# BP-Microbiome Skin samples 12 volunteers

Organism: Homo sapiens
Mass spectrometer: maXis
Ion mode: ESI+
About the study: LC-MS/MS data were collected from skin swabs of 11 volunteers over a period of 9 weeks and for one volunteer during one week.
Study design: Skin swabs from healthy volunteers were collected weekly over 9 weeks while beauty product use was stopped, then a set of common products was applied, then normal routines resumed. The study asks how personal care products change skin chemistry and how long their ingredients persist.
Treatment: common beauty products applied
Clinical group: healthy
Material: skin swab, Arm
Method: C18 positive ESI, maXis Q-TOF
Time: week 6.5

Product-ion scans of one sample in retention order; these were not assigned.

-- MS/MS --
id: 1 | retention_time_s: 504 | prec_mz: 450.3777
Mass	Intensity
450.3795	50
448.2976	49
435.3693	31
434.3826	23
434.3513	30
433.4054	48
433.3490	30
431.3551	29
415.2694	37
407.3592	23
406.3607	33
405.3626	100
381.3239	39
376.7453	20
361.8471	44
344.1446	52
326.9472	39
305.9929	36
300.8265	58
299.2873	43
295.2018	33
291.2225	35
280.9007	20
268.8484	35
267.2301	46
251.0496	47
246.1506	37
228.1769	40
223.1540	54
205.1048	46
198.1161	35
195.1214	72
186.8888	40
177.1141	16
147.0157	31
99.0440	47

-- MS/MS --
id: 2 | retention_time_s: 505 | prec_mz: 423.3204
Mass	Intensity
405.3435	65
400.2327	90
378.8164	57
378.3251	63
377.3398	92
367.1796	23
360.2117	93
341.2594	62
339.2462	43
323.2374	43
242.8494	83
223.1154	62
201.0847	100
199.0181	75
197.0152	58
149.8834	85

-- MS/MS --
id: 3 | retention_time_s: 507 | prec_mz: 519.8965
Mass	Intensity
513.3797	33
511.3793	44
510.8759	32
484.3463	39
466.1368	31
429.2722	58
404.4471	31
381.3368	32
381.2653	31
377.7837	31
350.2822	34
350.2524	35
348.7696	39
329.2406	31
319.2536	31
301.2125	33
300.2542	35
274.1710	31
270.2224	42
269.7191	35
267.2631	37
233.1724	47
228.2127	37
226.9412	31
224.1586	33
218.1280	33
185.1398	38
175.1301	40
173.1555	63
165.0918	35
123.1177	31
117.0920	58
115.1133	100
90.9790	42
81.0315	34
76.0776	38

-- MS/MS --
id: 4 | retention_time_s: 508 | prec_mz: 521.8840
Mass	Intensity
521.8776	48
519.3555	49
513.8816	47
513.3635	75
491.1335	55
411.3445	67
402.1474	46
382.3372	79
311.2905	49
301.2193	69
289.2341	53
273.1941	58
272.2043	75
270.2122	69
262.1946	53
261.2070	53
243.1790	70
241.1938	71
233.1735	69
231.1924	51
225.0374	54
225.0106	64
214.1592	70
206.1450	82
203.1589	56
193.1472	56
185.1329	79
177.1615	55
175.1405	49
173.1532	100
157.1239	60
135.1020	48
117.0883	90
116.1153	56
115.1112	91
108.0910	55

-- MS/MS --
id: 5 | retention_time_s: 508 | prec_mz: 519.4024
Mass	Intensity
517.7101	29
517.2037	26
513.8590	41
513.3604	46
512.3955	32
510.9296	32
442.3066	28
441.3831	36
407.0337	32
395.2486	36
360.0413	29
355.9789	29
330.7319	35
329.2440	32
307.2516	28
272.1964	39
269.7174	38
243.1717	42
231.2020	52
229.2017	31
214.1517	68
208.1392	50
194.1458	34
173.1526	100
158.9682	28
117.0903	88
116.1174	49
115.1109	86
115.0744	26
82.0331	29
75.9268	28

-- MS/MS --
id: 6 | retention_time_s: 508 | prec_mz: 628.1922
Mass	Intensity
626.4821	100
595.5231	24
593.4437	25
565.4562	26
453.3410	25
446.1447	40
430.0796	31
424.2085	25
373.0985	47
372.0976	49
371.1030	56
362.1832	29
360.0413	24
359.0676	26
357.0630	44
356.0690	50
355.0647	53
345.2292	25
320.1457	24
286.0121	25
285.0081	48
283.9974	29
282.0524	25
279.1206	27
268.9980	29
266.9912	24
227.0159	25
226.0346	33
225.0373	29
223.0676	25
196.0785	28
173.1520	24
145.0983	27
141.1717	24
137.0964	24
121.1010	24

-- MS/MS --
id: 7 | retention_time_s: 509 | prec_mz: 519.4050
Mass	Intensity
519.3994	19
514.8828	20
513.3740	36
511.9009	22
510.8939	26
458.6986	13
359.2347	16
348.2871	14
330.2350	15
327.7598	17
311.2907	25
311.2170	22
301.2298	18
300.7469	13
298.7444	31
289.2389	20
272.6951	14
270.2189	24
255.1618	20
243.2087	16
243.1751	25
233.1747	14
231.2206	17
231.1991	45
215.1611	14
214.1547	31
203.1673	14
185.1358	14
175.1317	33
173.1534	85
169.0772	14
117.0916	70
116.1132	13
115.1113	100
101.0969	20
76.0776	14

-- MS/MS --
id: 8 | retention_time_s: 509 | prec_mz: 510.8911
Mass	Intensity
487.3235	32
429.2763	31
407.1663	33
405.3231	32
393.3067	32
381.3253	30
350.2599	28
348.2649	28
347.2750	48
337.2679	28
309.2234	34
307.2771	42
293.2409	32
291.2132	51
252.1972	29
243.1870	47
235.2210	35
233.1783	66
231.1923	42
223.2072	31
203.1647	31
185.1696	36
181.9162	34
175.1313	84
173.1521	47
173.1181	33
167.1056	31
149.0958	32
137.1012	28
125.0975	30
117.0914	80
115.1114	100
107.0889	34
97.0676	28
90.9753	31
87.9034	27

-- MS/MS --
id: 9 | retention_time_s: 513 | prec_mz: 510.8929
Mass	Intensity
509.3773	15
387.2728	14
367.2749	18
348.2800	13
328.2533	20
307.2544	14
291.2203	19
290.2328	14
273.2011	15
261.7091	15
243.1717	14
234.1736	14
233.1753	26
232.1962	30
231.1949	42
214.1521	14
191.1606	16
185.1327	13
175.1345	30
174.1591	22
173.1862	15
173.1559	46
159.1365	18
146.1132	17
137.1059	18
135.1045	16
118.0967	15
117.0917	40
116.1161	25
115.1136	100
101.0988	14
99.0796	24
95.0880	14
81.0346	26
80.9475	15
76.0950	16

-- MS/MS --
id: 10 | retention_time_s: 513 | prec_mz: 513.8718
Mass	Intensity
511.4022	11
484.3862	12
424.3319	13
407.2964	19
374.2222	16
369.2651	23
367.2711	12
365.2851	10
349.2625	23
347.2741	12
331.1989	12
311.2173	13
309.2390	13
292.2174	13
290.2294	11
269.1745	14
262.2014	17
254.1808	11
249.2049	13
241.1949	13
233.1716	13
231.1944	12
214.1524	28
203.1620	15
193.1475	14
185.1382	25
176.1366	12
175.1340	31
173.1534	100
158.1224	12
131.1093	15
118.1011	12
117.1137	15
117.0904	31
115.1146	20
81.0316	25

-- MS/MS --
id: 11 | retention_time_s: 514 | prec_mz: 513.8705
Mass	Intensity
511.4202	25
501.3310	22
481.3973	31
479.3764	24
465.7849	33
430.2740	25
384.7398	46
371.2477	30
368.7851	24
340.2869	27
314.2829	30
313.2933	22
308.8894	24
307.2493	25
283.2679	26
281.1373	26
243.1810	23
235.1358	27
233.1733	46
231.1232	26
221.1421	26
203.1564	21
185.1346	62
175.1324	45
174.1490	24
173.1546	64
160.8539	26
121.1000	21
117.1072	24
117.0887	50
116.1197	29
115.1136	100
101.0965	35
97.0814	37
81.0280	36
80.9493	23

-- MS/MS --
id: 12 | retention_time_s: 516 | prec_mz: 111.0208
Mass	Intensity
111.0229	99
109.0191	80
101.0164	80
100.0159	94
98.0101	80
97.0090	79
88.0042	100

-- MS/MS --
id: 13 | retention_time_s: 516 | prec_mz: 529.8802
Mass	Intensity
527.4135	32
518.8835	27
515.7726	38
511.3711	37
495.4571	45
495.2934	38
494.3957	38
493.3820	26
486.3311	31
455.3293	41
425.8775	28
415.0348	51
383.3221	32
379.3121	31
374.8496	32
355.7922	37
355.2375	37
339.3051	38
339.2758	26
314.2408	43
293.6977	21
270.2520	29
254.1556	48
252.8737	26
235.9201	27
229.1510	100
193.1421	36
193.1172	39
189.0502	28
184.8886	39
184.0543	42
134.0875	51
133.0834	61
122.0680	57
115.1109	32

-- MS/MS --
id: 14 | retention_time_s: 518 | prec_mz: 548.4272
Mass	Intensity
548.4213	49
545.3970	66
542.4436	57
542.3834	61
528.0393	56
518.3268	50
505.3250	57
502.7319	56
492.4044	62
467.1470	54
463.3821	74
431.3226	60
407.3156	76
405.3280	49
394.8031	61
386.7315	53
382.3149	47
370.2836	57
316.2811	49
301.2063	60
293.2551	59
272.1903	73
269.2661	47
263.9235	49
232.2006	46
214.1625	63
195.8007	70
185.1294	69
184.8844	77
174.1547	70
173.1590	61
161.0962	53
154.0964	58
135.1116	57
117.0988	66
115.1125	100

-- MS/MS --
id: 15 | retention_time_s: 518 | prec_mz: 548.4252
Mass	Intensity
544.8995	25
540.4570	27
539.9086	29
538.8698	29
527.9838	23
502.6866	28
475.3630	31
450.2400	27
410.8532	29
350.1448	31
328.2522	37
325.8122	24
305.9858	31
301.7167	46
298.7439	34
293.2479	29
291.2055	23
285.8736	30
281.8477	27
273.1909	30
270.2354	28
269.7194	26
243.1829	34
231.1925	45
214.1564	24
193.0148	23
175.1274	25
173.1548	100
172.7966	27
157.1241	23
133.0856	32
117.1094	26
117.0911	27
115.1124	55
115.0724	28
95.8630	26

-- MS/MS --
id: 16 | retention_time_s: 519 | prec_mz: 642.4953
Mass	Intensity
640.8809	35
640.4807	51
621.4238	35
617.1396	48
591.1463	35
565.4380	54
502.8650	33
467.8039	41
447.3089	46
417.3460	43
414.7144	35
414.2539	53
389.9708	45
385.0830	34
374.7761	51
374.7068	41
338.8069	34
300.1166	33
286.7145	61
275.1365	51
263.2098	44
254.1237	34
253.1454	44
247.8094	33
246.8590	62
226.8755	37
215.0038	36
183.1141	68
175.1354	50
167.0363	50
166.1280	100
157.1266	43
138.0082	41
137.1059	54
133.0993	61
117.0921	41

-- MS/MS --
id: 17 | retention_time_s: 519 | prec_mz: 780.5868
Mass	Intensity
762.6094	52
762.5546	43
757.2936	42
687.8087	42
663.5280	62
651.0770	42
650.4329	48
650.1642	43
523.4758	42
509.4888	43
502.7045	49
413.2979	40
413.2648	100
393.2975	77
376.9691	43
342.9102	42
327.7600	46
283.2602	40
267.2275	49
254.9641	43
250.8889	40
243.8479	43
239.1215	58
233.1980	44
231.1967	43
197.1547	44
173.1496	75
157.1216	50
157.0991	39
148.0829	51
141.1246	47
118.0924	46
117.0921	50
115.1114	52
102.0539	44
101.0603	48

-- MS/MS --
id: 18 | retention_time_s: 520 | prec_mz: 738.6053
Mass	Intensity
738.6105	53
723.6133	17
722.5828	12
721.5828	42
720.5126	14
718.7314	12
568.3914	12
532.6852	11
506.4225	22
505.4210	13
467.0001	11
435.3607	13
433.3590	28
421.0375	11
361.2990	11
349.8323	11
344.8123	11
338.4117	16
335.2813	12
328.1595	12
316.2417	14
292.1561	14
289.2365	55
283.2711	15
281.2505	13
268.8157	13
255.0625	12
250.1934	11
231.8580	14
217.1778	20
205.1189	14
180.1162	15
179.1118	11
175.1327	15
145.1217	100
103.0786	19

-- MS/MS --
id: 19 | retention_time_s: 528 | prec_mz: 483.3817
Mass	Intensity
483.3794	100
481.3717	42
480.4040	25
476.5817	25
466.2101	21
465.3820	21
441.2875	27
413.3755	48
407.2588	27
353.8521	35
343.0133	20
336.1337	31
326.8824	31
323.9525	30
316.8430	39
307.1379	27
301.1886	26
263.2131	51
261.1080	23
252.8892	31
249.2354	16
249.0346	23
238.1050	33
217.1897	33
216.9173	27
197.0096	39
183.1356	10
170.9488	21
169.0437	34
167.1853	40
161.0859	5
154.8696	23
144.0777	48
133.0901	57
99.1231	49
85.1024	39

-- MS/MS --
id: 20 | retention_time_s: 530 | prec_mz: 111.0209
Mass	Intensity
111.0229	100
100.0119	95

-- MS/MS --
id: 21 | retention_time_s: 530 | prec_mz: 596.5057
Mass	Intensity
596.5015	100
594.3603	17
593.4302	19
583.4288	23
580.4822	26
579.5045	53
577.5376	19
575.3326	24
571.8950	19
569.6628	24
561.4980	18
559.4366	20
541.5129	25
527.7968	16
492.0026	15
481.2499	24
435.2947	23
416.2423	20
413.2787	15
399.3980	15
365.1446	18
343.2160	22
333.2027	20
309.1342	21
302.2903	25
289.2312	23
284.8159	24
237.1490	28
215.1526	22
190.9035	23
171.1413	22
159.1214	25
156.9871	26
145.0506	18
133.0872	30
102.0580	27

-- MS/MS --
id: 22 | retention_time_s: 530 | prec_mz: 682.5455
Mass	Intensity
682.5439	100
666.5735	48
664.4509	30
663.4602	44
621.9545	35
607.4249	29
589.6347	31
551.3185	49
519.7077	31
477.9326	33
452.7197	33
421.0419	33
411.3694	35
403.2331	32
393.2401	31
383.1339	40
364.6813	33
361.0346	31
331.2171	36
329.8401	30
327.0803	31
241.0498	33
238.1788	33
231.0265	39
227.2021	34
213.2178	29
208.9089	41
190.9051	29
188.9053	29
175.1487	33
150.1367	31
148.1096	32
107.0890	29
98.9183	29
97.1010	41
89.0572	29

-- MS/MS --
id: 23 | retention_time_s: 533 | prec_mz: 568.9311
Mass	Intensity
561.3895	20
555.3813	17
551.3503	15
539.4422	17
527.9884	25
482.3625	18
429.7958	15
407.3150	17
405.3167	24
403.2729	18
386.8679	16
382.2794	15
308.2469	18
291.2156	30
289.2324	27
272.1916	15
269.7207	35
250.2030	15
249.2052	17
243.1725	20
241.1979	15
233.1957	19
233.1709	27
231.1927	32
207.1331	16
203.1620	18
194.0519	17
185.1301	34
175.1322	33
173.1532	100
117.0911	31
115.1118	73
115.0787	18
102.0640	16
101.0969	25
97.1049	21

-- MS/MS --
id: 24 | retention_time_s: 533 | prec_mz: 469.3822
Mass	Intensity
469.3808	100
467.4773	8
467.3441	8
467.1765	7
452.3643	11
451.4008	6
450.3920	10
449.9196	4
423.3619	9
422.7036	7
421.3355	7
414.7307	8
404.9994	3
402.8539	11
402.8060	11
400.7459	13
353.8185	7
303.8233	7
302.7985	10
281.1840	9
219.2012	15
218.9276	11
139.1643	11
132.9847	12

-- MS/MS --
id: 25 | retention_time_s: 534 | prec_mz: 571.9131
Mass	Intensity
569.4334	16
544.4132	10
429.2805	11
405.3267	11
386.8098	7
327.7605	12
299.2405	18
298.7451	9
292.9522	8
289.2373	10
272.2022	13
249.2109	14
243.1740	13
235.2489	8
233.1748	17
231.1953	24
215.1615	9
214.1829	9
214.1554	35
203.1623	7
185.1336	30
175.1344	11
174.1606	8
173.1537	100
157.1318	8
147.0641	7
133.0927	7
124.9622	8
117.0910	37
116.1140	11
115.1387	7
115.1124	51
115.0740	13
103.0788	10
101.0976	8
81.0314	15

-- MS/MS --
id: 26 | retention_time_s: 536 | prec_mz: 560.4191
Mass	Intensity
558.9008	32
558.3088	41
549.6900	36
527.5045	30
491.9100	45
490.8612	36
488.3276	33
458.7332	35
430.2865	41
410.7769	30
383.3258	32
371.1751	36
366.7646	41
337.1086	38
324.7870	28
311.9051	29
308.2191	27
295.2634	33
289.2617	27
258.1836	28
255.2246	27
234.1675	40
233.1782	70
205.1931	32
177.1407	31
175.1276	38
174.1372	34
173.1532	33
171.0633	28
168.0451	36
128.9874	31
118.0997	54
117.0914	100
116.1123	33
115.1104	38
102.1002	31

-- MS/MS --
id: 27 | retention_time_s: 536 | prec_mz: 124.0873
Mass	Intensity
124.0864	100
124.0504	14
123.9763	16
123.0891	15

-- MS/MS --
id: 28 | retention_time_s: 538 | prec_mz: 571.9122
Mass	Intensity
571.9139	10
569.4331	10
539.4977	12
539.4285	9
463.3713	10
403.7761	9
369.2580	14
348.2726	10
347.2808	10
301.7092	10
289.2425	11
278.7193	9
272.1933	14
270.2236	8
253.1897	9
243.1742	15
233.1744	11
231.1939	12
214.1537	17
210.1404	9
191.9090	9
185.1329	14
176.1366	10
175.1336	22
173.1527	100
154.0839	9
144.9022	11
118.1011	9
117.0925	23
115.1116	70
115.0754	8
101.0990	15
99.0809	19
99.0519	10
81.0313	23
80.9493	9

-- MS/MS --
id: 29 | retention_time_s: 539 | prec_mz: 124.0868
Mass	Intensity
124.0873	100
107.0643	20

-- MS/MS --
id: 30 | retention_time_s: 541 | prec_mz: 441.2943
Mass	Intensity
441.3009	100
409.2272	18
407.3433	11
389.3353	18
380.7419	16
367.2026	12
356.2047	22
354.2002	15
354.1703	22
353.6729	14
348.7960	11
330.0387	19
306.8908	11
306.3095	14
305.1312	10
304.8152	18
297.2549	14
297.2103	16
286.2133	21
270.8503	12
265.0451	13
241.0375	13
228.8922	21
218.1988	27
216.8940	18
202.1772	19
161.1339	30
115.1109	14
107.9692	30

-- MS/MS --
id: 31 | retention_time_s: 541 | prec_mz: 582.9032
Mass	Intensity
582.9062	76
580.9250	55
580.7813	41
580.4286	66
579.9216	69
572.4149	43
563.3745	46
515.4068	38
412.3861	38
388.2926	40
387.2728	33
348.2801	31
346.8088	45
330.2807	35
301.7169	41
281.6977	33
255.1525	38
247.0497	32
244.1617	34
243.1752	60
231.2381	35
215.1588	42
214.1530	100
190.7843	37
185.1353	50
182.0854	40
174.1608	80
173.1516	53
133.1017	39
132.9870	43
117.0913	70
116.1140	45
115.1122	99
115.0725	33
90.9773	33

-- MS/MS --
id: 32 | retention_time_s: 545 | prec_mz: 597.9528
Mass	Intensity
588.9202	14
543.3739	14
528.6783	14
521.4628	12
466.3432	15
445.3015	13
428.0172	14
409.1627	14
405.3167	24
389.2606	14
387.2707	13
385.8168	13
366.2948	13
365.2840	12
358.2898	13
347.2869	13
301.2128	13
290.7308	12
289.2374	25
269.7176	32
261.2108	12
243.1760	26
233.1728	17
231.1964	43
214.1546	14
185.1318	16
177.1432	14
175.1363	41
173.1532	100
159.1349	18
157.1216	16
145.1320	13
117.0903	48
115.1122	83
112.0726	14
81.0298	22

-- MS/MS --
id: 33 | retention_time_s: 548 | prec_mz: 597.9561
Mass	Intensity
487.3227	7
483.3638	7
429.2766	9
405.3252	9
349.2606	11
307.2520	8
299.2393	9
298.7367	11
291.2253	7
289.2367	12
272.2148	7
272.1933	10
270.2198	15
269.7183	21
249.2045	9
243.1752	9
241.1997	8
234.1732	6
233.1733	19
232.1819	17
231.2362	8
231.1954	33
214.1557	42
203.1635	11
185.1373	7
175.1328	24
174.1571	14
173.1537	100
159.1375	12
118.0935	6
117.0907	54
116.1182	7
115.1121	79
101.0979	30
91.9107	7
81.0322	24

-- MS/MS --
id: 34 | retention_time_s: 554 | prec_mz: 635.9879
Mass	Intensity
635.9874	24
634.4457	27
633.8950	24
633.5146	29
633.4539	24
627.5196	26
627.4840	45
612.3933	31
491.3899	25
481.3765	25
456.3307	26
447.3554	24
445.2975	30
352.7948	25
347.2050	24
345.2594	28
343.2749	27
330.7542	25
330.2410	25
328.2659	29
307.7516	30
303.8165	30
298.7339	27
269.7248	62
243.1819	39
241.2011	39
233.0524	28
231.1988	25
214.1512	45
175.1318	43
173.1561	90
170.0741	25
135.1045	28
116.1155	33
115.1146	100
101.0983	38

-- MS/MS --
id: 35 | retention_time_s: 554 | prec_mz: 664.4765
Mass	Intensity
662.5046	100
578.7900	47
529.4239	58
500.2563	47
497.4147	52
495.2578	76
467.3141	48
450.7128	45
429.2974	50
402.7223	49
391.3069	55
383.1390	45
353.7925	45
351.2258	50
331.2208	50
298.8920	65
293.1834	67
285.2724	51
283.2680	58
282.7998	44
275.1828	56
271.6983	49
255.0214	52
247.2435	49
242.2272	54
235.1572	54
233.1783	47
219.1306	57
215.1497	53
200.9552	55
188.8998	65
186.1178	48
166.1281	56
158.9585	49
115.0756	44
99.0777	62

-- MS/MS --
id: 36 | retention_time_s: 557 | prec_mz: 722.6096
Mass	Intensity
722.6127	40
720.6247	39
716.5421	35
715.3462	28
708.9800	31
668.2219	26
640.4420	55
638.4827	29
583.3998	31
554.8052	28
464.8762	26
451.2741	29
439.7938	35
428.3421	28
411.1112	27
398.2823	27
352.8432	28
349.2712	28
348.2948	27
341.2263	31
337.1076	27
330.7504	25
313.7086	25
298.1705	25
284.1888	27
283.3181	32
283.2628	50
282.2484	40
269.2471	47
257.2292	25
255.2278	100
233.1737	25
227.2085	30
175.1354	36
130.0824	27
120.0839	30

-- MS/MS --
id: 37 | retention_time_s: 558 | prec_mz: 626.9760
Mass	Intensity
561.4653	13
540.4095	19
465.3374	13
464.3752	15
438.3468	13
330.2360	21
327.7573	13
327.7531	13
320.2317	15
319.2542	12
298.7397	21
292.2278	13
289.2431	25
284.8204	13
269.7202	44
262.2080	13
243.1764	26
233.1744	46
232.1883	14
231.1947	22
214.1538	40
192.9053	13
185.1401	16
176.1438	13
174.1538	16
173.1542	100
157.1226	12
128.0364	16
117.0901	74
115.1140	74
115.0757	19
102.0661	12
101.0953	30
97.1010	12
94.9427	12
81.0331	26

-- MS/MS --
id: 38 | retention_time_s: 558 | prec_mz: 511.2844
Mass	Intensity
495.3908	22
493.7506	25
493.4061	25
491.8133	19
483.4157	34
482.9088	22
469.7843	22
469.3837	30
466.3909	28
465.3696	23
442.8722	26
428.7870	25
406.8300	37
381.8018	20
381.3319	38
347.1830	21
342.8112	28
333.0359	25
331.8045	20
329.2051	25
310.8283	23
306.8944	38
281.9047	25
272.8072	26
260.0942	26
242.8434	25
227.9309	19
226.9565	32
188.9027	26
184.8941	22
175.9574	32
166.9234	35
160.9473	26
142.9358	100
133.0880	34
80.9512	40

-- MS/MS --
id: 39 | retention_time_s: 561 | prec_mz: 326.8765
Mass	Intensity
325.0375	15
302.8260	21
292.2070	29
288.8558	29
286.3106	23
285.9070	28
284.9096	22
281.9043	25
280.9205	45
263.8853	31
261.8923	34
243.8851	20
238.8786	23
230.8662	35
226.8933	22
200.9521	15
184.8911	15
183.8680	37
160.9118	33
158.9632	94
116.9717	29
92.0135	23
90.9770	100

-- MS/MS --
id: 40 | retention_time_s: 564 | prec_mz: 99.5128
Mass	Intensity
97.0110	73
80.9387	100
